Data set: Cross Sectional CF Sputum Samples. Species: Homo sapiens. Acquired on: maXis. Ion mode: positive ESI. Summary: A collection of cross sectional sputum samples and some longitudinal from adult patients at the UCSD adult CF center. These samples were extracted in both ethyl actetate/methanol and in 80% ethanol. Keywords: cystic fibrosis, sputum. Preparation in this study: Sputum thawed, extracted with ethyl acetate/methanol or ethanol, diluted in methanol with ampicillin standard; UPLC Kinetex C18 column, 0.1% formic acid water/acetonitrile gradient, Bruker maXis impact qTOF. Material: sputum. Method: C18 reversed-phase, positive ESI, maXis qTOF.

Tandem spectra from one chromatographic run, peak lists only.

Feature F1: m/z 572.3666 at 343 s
Strong | 184.0499
Medium | 185.0522 104.0723 105.0771 203.0591 441.7156 120.0501 146.9560 531.3491 186.0686

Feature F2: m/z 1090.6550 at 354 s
Strong | 490.3233 491.3275 492.3258 184.0452
Medium | 794.6088 768.5923 342.3001 623.3087 792.5896 526.3128

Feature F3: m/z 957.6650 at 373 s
Strong | 492.3391 466.3253
Medium | 474.3285 494.3553 488.3010 493.3398 448.3152 338.3287 468.3304 154.9845

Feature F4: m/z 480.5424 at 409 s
Strong | 480.5421
Medium | 242.2706 478.5290 256.2870 348.1794 100.0415 271.2913 256.2461 285.0081 123.0844

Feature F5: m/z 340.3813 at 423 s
Strong | 340.3820
Medium | 338.3246 297.1391 148.0354 257.1159 135.0887 76.0382 296.1306 201.0216 270.2673

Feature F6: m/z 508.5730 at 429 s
Strong | 508.5703
Medium | 506.5619 270.2996 258.2599 256.2478 492.5434 406.3564
Weak | 350.2757 84.9879 96.9815

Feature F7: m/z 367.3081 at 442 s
Strong | 282.3007 147.0880 109.0648 161.1073 121.0699 253.1248 283.3052 339.3999 127.0897 140.1175

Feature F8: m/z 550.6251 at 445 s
Strong | 550.6237 548.6076
Medium | 165.0648 133.0553 89.0266 296.3281 177.0888 508.5407 155.0702 329.1143

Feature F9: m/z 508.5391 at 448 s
Strong | 508.5411
Medium | 133.0580 506.5619 254.2366 492.5405 85.0667 505.2908 256.2495 282.3417 282.2963

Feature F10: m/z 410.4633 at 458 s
Strong | 410.4633
Medium | 123.0844 154.9808 171.0971 163.0003 155.0065 89.8744 132.9525 254.2673 157.0894

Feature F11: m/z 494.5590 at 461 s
Strong | 494.5593
Medium | 104.0704 184.0493 295.0147 313.2668 432.8816 270.3033 323.3266 421.4880 361.0081

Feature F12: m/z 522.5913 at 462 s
Strong | 522.5919
Medium | 350.3687 351.3709 184.0479 368.3787 270.3040 448.3439 465.2181
Weak | 397.9421 520.6057

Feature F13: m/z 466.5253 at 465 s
Strong | 466.5263
Medium | 154.9892 242.2628 130.0747 214.2381 339.1025 177.0647 275.9180 313.1752 417.3757
